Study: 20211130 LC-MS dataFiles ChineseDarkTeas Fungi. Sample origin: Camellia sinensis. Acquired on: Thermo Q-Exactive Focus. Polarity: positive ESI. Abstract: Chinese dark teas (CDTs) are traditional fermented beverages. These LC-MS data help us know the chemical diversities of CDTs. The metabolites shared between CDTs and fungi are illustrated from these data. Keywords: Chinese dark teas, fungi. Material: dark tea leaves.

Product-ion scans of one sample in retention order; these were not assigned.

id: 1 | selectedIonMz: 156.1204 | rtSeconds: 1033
156.1206:4%;
133.1045:30%;
128.0892:10%;
105.0732:100%;
93.0369:11%;
87.0624:6%;
77.0419:38%;
62.9900:4%;
59.0315:7%
//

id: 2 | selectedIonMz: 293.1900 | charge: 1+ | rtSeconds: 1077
293.1925:100%;
265.1584:6%;
251.1800:13%;
248.1559:4%;
237.1121:7%;
235.1476:5%;
233.1322:6%;
220.1248:17%;
219.1737:13%;
219.1169:5%;
207.1175:4%;
206.1093:6%;
205.1018:15%;
159.0808:27%;
147.1169:18%;
145.1013:15%;
130.0777:4%;
121.1011:4%;
119.0852:4%;
105.0703:7%;
91.0547:6%;
57.0704:5%
//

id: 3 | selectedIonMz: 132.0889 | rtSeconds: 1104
132.0891:79%;
130.0733:5%;
118.9676:11%;
117.9596:30%;
117.0653:7%;
116.9719:7%;
115.9643:35%;
112.0179:7%;
111.0206:6%;
100.0147:20%;
98.0074:41%;
97.0097:34%;
92.0576:16%;
91.0544:8%;
89.0021:100%;
88.0044:88%;
79.9966:9%;
78.9990:10%;
57.9352:5%
//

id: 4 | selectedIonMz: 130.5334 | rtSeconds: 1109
113.9639:37%;
96.0095:5%;
87.0042:100%;
77.9989:29%
//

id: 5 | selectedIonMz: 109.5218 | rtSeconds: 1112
98.0135:6%;
96.0094:6%;
87.0042:100%;
77.9989:38%;
74.9979:12%;
65.9928:5%
//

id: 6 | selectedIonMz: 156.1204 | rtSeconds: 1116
133.1044:22%;
105.0732:100%;
87.0626:6%;
77.0419:37%;
59.0316:19%
//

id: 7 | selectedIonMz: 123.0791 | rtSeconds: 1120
123.0808:100%;
82.0529:28%;
66.4629:12%;
60.5196:10%;
59.1369:11%;
53.3021:11%
//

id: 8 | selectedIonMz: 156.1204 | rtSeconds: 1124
156.1206:5%;
133.1045:26%;
128.0892:12%;
115.0944:6%;
105.0732:100%;
93.0369:11%;
87.0625:8%;
81.0005:4%;
77.0419:38%;
75.0262:4%;
62.9900:4%;
59.0316:7%
//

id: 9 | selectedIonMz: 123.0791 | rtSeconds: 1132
123.0802:17%;
82.0527:100%;
81.0701:4%
//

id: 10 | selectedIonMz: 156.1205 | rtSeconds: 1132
156.1206:5%;
133.1045:26%;
128.0894:10%;
115.0943:5%;
105.0732:100%;
93.0369:11%;
87.0627:6%;
77.0419:41%;
75.0263:5%;
62.9900:5%;
59.0315:9%
//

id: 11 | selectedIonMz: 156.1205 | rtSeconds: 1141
133.1044:32%;
115.0941:5%;
105.0732:100%;
93.0364:4%;
87.0626:10%;
77.0418:21%;
59.0316:13%
//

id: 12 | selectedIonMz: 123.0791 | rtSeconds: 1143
123.0813:15%;
82.0527:100%
//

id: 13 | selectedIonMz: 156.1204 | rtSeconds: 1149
133.1045:29%;
128.0892:12%;
115.0942:5%;
105.0732:100%;
93.0368:12%;
87.0626:7%;
77.0419:39%;
75.0263:5%;
62.9900:4%;
59.0315:8%
//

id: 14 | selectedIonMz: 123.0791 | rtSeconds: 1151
123.0800:13%;
82.0527:100%
//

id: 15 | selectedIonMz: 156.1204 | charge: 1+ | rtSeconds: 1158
156.1211:6%;
139.0742:4%;
133.1045:28%;
128.0892:12%;
115.0942:5%;
105.0732:100%;
98.0477:4%;
93.0369:13%;
87.0626:7%;
77.0419:40%;
75.0262:4%;
62.9901:6%;
59.0315:8%
//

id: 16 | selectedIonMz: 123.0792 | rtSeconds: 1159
123.0798:11%;
82.0527:100%
//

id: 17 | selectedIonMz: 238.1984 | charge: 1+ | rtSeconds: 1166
238.1982:9%;
215.1830:37%;
196.1982:6%;
133.1044:100%;
115.0946:7%;
91.0575:26%;
77.0419:13%;
75.0262:11%;
73.0468:24%;
61.0108:22%;
59.0317:34%
//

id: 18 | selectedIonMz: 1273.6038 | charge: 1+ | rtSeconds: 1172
1273.6042:30%;
637.3065:100%;
581.2439:29%;
147.1167:9%
//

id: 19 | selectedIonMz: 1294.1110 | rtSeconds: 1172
1274.6066:6%;
975.9582:6%;
967.4445:4%;
661.2937:13%;
660.2916:57%;
659.2881:100%;
655.3425:8%;
654.3312:15%;
639.3170:13%;
638.3091:65%;
637.3060:100%;
582.2437:8%;
581.2443:19%;
337.0231:12%;
175.0154:4%;
147.1171:10%
//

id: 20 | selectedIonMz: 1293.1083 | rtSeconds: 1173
1273.6035:7%;
974.9583:7%;
700.3146:5%;
659.2877:85%;
654.3304:14%;
638.3093:4%;
637.3059:100%;
581.2440:12%;
337.0240:7%;
147.1171:7%
//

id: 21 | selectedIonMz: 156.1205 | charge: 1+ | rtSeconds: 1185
139.0739:5%;
133.1044:28%;
115.0944:4%;
105.0731:100%;
98.0476:6%;
87.0625:7%;
77.0419:32%;
59.0316:15%
//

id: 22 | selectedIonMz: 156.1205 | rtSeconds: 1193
139.0739:11%;
133.1045:27%;
105.0732:100%;
98.0476:14%;
93.0366:5%;
87.0624:10%;
77.0420:34%;
75.0261:4%;
59.0316:15%
//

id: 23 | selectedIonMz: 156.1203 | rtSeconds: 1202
139.0737:5%;
133.1046:31%;
105.0732:100%;
87.0624:6%;
77.0419:25%;
75.0261:4%;
59.0316:12%
//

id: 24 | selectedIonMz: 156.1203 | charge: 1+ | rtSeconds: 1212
139.0739:7%;
133.1048:23%;
105.0732:100%;
98.0478:10%;
87.0625:5%;
77.0419:35%;
75.0261:4%;
59.0316:17%
//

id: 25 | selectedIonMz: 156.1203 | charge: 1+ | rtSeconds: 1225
139.0741:28%;
133.1043:30%;
110.0712:6%;
105.0732:100%;
98.0475:29%;
93.0366:7%;
87.0625:7%;
77.0420:31%;
59.0316:12%
//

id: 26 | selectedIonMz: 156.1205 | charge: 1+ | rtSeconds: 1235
141.1715:5%;
139.0742:22%;
133.1045:34%;
115.0942:5%;
110.0714:7%;
105.0732:100%;
98.0479:39%;
93.0366:7%;
87.0626:7%;
77.0418:35%;
59.0315:19%
//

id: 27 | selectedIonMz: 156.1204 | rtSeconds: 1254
133.1043:33%;
128.0890:4%;
110.0712:18%;
105.0732:100%;
98.0476:21%;
93.0369:5%;
87.0627:5%;
77.0419:31%;
59.0315:11%
//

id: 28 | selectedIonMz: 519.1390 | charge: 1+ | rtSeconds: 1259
519.1374:9%;
503.1084:25%;
415.0371:29%;
359.0277:11%;
344.9761:19%;
299.0619:100%;
283.0305:14%;
281.0507:18%;
266.9992:22%;
239.0947:9%;
225.0425:9%;
167.0556:30%;
149.0451:21%;
91.0575:46%;
73.0469:46%
//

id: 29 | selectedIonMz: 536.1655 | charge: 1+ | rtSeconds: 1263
536.1671:100%;
519.1381:43%;
503.1082:39%;
415.0382:23%;
359.0283:6%;
344.9777:7%;
309.7848:4%;
299.0620:90%;
283.0312:19%;
281.0522:13%;
266.9995:16%;
225.0429:5%;
167.0552:16%;
149.0448:25%;
91.0574:19%;
73.0470:37%
//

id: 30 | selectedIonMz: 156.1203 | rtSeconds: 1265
133.1046:32%;
114.0661:4%;
105.0732:100%;
98.0480:4%;
93.0367:7%;
87.0627:6%;
77.0420:31%;
75.0263:5%;
66.9036:4%;
59.0315:7%
//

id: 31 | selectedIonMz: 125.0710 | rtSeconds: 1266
125.0710:100%;
84.0445:44%
//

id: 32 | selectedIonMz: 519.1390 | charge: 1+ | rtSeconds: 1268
519.1396:11%;
503.1083:42%;
415.0364:41%;
359.0283:11%;
344.9758:22%;
299.0622:100%;
283.0304:16%;
281.0506:14%;
266.9995:20%;
239.0941:6%;
225.0429:11%;
167.0556:31%;
149.0450:24%;
91.0576:41%;
73.0470:57%
//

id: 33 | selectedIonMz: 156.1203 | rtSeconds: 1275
133.1045:28%;
105.0732:100%;
87.0627:4%;
77.0420:32%;
59.0315:9%
//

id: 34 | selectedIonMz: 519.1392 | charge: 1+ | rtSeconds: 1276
519.1426:11%;
503.1075:32%;
415.0372:30%;
359.0274:6%;
344.9777:19%;
299.0620:100%;
283.0304:12%;
281.0514:15%;
266.9991:25%;
239.0956:5%;
225.0430:5%;
167.0555:25%;
149.0452:25%;
91.0576:31%;
73.0469:53%
//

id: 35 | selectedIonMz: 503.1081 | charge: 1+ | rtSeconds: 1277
503.1070:79%;
415.0368:36%;
359.0280:14%;
344.9769:21%;
299.0619:100%;
283.0309:19%;
281.0519:14%;
266.9982:23%;
239.0934:5%;
167.0552:39%;
149.0447:25%;
91.0575:68%;
73.0470:45%
//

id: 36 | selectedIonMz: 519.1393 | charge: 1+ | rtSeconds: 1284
519.1387:9%;
503.1072:36%;
415.0369:34%;
359.0293:12%;
344.9767:26%;
299.0617:100%;
283.0305:15%;
281.0503:23%;
266.9995:28%;
239.0947:10%;
225.0433:13%;
167.0557:35%;
149.0450:19%;
91.0575:56%;
73.0470:37%
//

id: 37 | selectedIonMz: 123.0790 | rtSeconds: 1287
82.0527:100%
//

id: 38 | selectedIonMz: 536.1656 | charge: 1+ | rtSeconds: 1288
536.1660:66%;
519.1396:27%;
503.1083:37%;
415.0377:23%;
359.0279:5%;
344.9778:22%;
326.9646:5%;
299.0619:100%;
299.0294:5%;
283.0303:21%;
281.0509:14%;
266.9990:27%;
225.0427:17%;
167.0558:26%;
149.0453:30%;
91.0574:40%;
73.0470:63%
//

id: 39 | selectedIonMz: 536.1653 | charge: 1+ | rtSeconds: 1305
536.1663:74%;
519.1401:35%;
503.1075:37%;
415.0363:29%;
359.0293:5%;
344.9778:17%;
299.0619:100%;
283.0300:28%;
281.0505:18%;
266.9987:28%;
239.0948:5%;
225.0443:14%;
167.0556:37%;
149.0453:21%;
91.0575:43%;
73.0470:61%
//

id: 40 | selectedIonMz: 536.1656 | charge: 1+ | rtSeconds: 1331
536.1659:74%;
519.1379:33%;
503.1084:38%;
415.0355:31%;
359.0285:6%;
344.9760:23%;
299.0620:100%;
283.0301:29%;
281.0515:17%;
267.0011:25%;
225.0433:16%;
223.0648:4%;
167.0557:52%;
149.0448:17%;
91.0575:80%;
73.0470:37%
//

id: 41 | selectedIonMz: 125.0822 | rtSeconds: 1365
125.0823:100%;
102.0221:14%;
84.0446:50%;
81.0145:16%;
60.9581:7%
//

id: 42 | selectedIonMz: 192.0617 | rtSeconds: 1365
151.0354:20%;
146.0300:19%;
128.0194:100%;
118.0350:6%;
110.0087:14%;
105.0034:19%;
100.0245:26%;
86.9928:18%;
82.0139:11%;
68.9823:7%
//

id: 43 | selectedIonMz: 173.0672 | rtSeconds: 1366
150.0144:60%;
141.0511:5%;
132.0038:20%;
123.0406:17%;
122.0195:52%;
118.0350:23%;
104.0088:10%;
100.0246:100%;
99.0035:18%;
82.0140:66%;
80.9928:15%
//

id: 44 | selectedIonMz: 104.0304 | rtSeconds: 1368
90.0198:7%;
81.0188:6%;
81.0145:44%;
72.0090:6%;
60.9580:100%;
52.0603:4%
//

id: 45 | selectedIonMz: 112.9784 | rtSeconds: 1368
108.0119:5%;
99.0062:53%;
90.0009:100%;
80.9958:12%;
71.9521:16%
//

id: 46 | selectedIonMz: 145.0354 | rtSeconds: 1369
122.0195:100%;
121.9664:74%;
104.0087:6%;
103.9557:6%;
99.0035:5%;
97.0079:9%;
90.0197:5%;
81.0145:13%;
80.9929:4%;
78.9972:9%;
72.0091:5%;
62.9294:34%;
60.9869:7%;
60.9580:5%
//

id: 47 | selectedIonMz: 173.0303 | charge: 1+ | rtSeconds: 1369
173.0303:5%;
150.0144:100%;
132.0037:31%;
122.0195:74%;
104.0087:16%;
99.0034:26%;
80.9928:13%
//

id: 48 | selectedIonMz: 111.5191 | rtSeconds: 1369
100.0114:26%;
98.0074:20%;
97.0096:40%;
89.0020:75%;
88.0045:100%;
79.9965:12%;
78.9993:5%;
76.9953:5%;
75.9356:4%;
69.9936:4%;
67.9903:19%
//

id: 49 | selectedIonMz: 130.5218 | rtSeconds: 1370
126.9722:9%;
113.9639:35%;
96.0094:6%;
87.0042:100%;
85.0071:18%;
77.9989:31%;
67.9351:8%
//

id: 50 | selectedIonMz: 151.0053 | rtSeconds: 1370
146.0302:21%;
128.0194:100%;
118.0351:14%;
110.0088:15%;
105.0036:35%;
100.0246:62%;
87.0041:12%;
86.9930:36%;
82.0139:30%;
68.9823:21%;
68.9524:58%
//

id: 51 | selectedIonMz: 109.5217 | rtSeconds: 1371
98.0139:8%;
96.0095:4%;
87.0042:100%;
84.0032:4%;
77.9990:19%;
74.9978:39%;
72.9374:4%;
71.9404:11%;
65.9926:14%
//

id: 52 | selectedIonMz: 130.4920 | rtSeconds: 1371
126.9722:5%;
113.9639:37%;
96.0096:5%;
87.0042:100%;
85.0070:9%;
77.9989:31%
//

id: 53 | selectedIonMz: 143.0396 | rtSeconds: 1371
88.0233:26%;
79.0180:100%;
70.0127:42%;
61.0075:7%;
56.9652:35%
//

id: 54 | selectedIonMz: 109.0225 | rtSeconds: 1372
86.0065:100%;
77.0012:37%
//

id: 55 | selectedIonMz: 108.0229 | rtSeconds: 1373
94.0122:11%;
85.0070:100%;
76.0014:12%
//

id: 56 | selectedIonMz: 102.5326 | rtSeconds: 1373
88.0233:6%;
79.0181:25%;
70.0128:4%;
68.0117:19%;
56.9652:100%;
50.0014:4%
//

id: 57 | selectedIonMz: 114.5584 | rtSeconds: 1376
80.0345:11%;
71.0293:100%;
62.0241:15%
//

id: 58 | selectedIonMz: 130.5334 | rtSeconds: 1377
113.9639:34%;
96.0095:5%;
87.0042:100%;
77.9989:30%
//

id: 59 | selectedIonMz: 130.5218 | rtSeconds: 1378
113.9639:30%;
87.0042:100%;
85.0070:4%;
77.9989:41%;
68.9935:5%
//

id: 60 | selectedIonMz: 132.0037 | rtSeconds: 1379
122.0194:30%;
117.9598:7%;
116.9729:10%;
115.9643:43%;
100.0138:22%;
99.0035:8%;
98.0075:18%;
97.0097:32%;
90.9481:4%;
89.0021:45%;
88.0045:100%;
72.9375:7%
//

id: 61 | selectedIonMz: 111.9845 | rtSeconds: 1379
98.0075:61%;
89.0021:100%;
84.0446:7%;
79.9969:12%
//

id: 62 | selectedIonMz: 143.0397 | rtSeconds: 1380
120.0238:5%;
88.0233:20%;
79.0180:100%;
70.0128:39%;
61.0075:7%;
56.9652:29%
//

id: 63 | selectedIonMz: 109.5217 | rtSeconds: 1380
96.0093:6%;
90.9479:5%;
87.0042:100%;
77.9989:24%;
74.9978:8%;
68.9936:6%
//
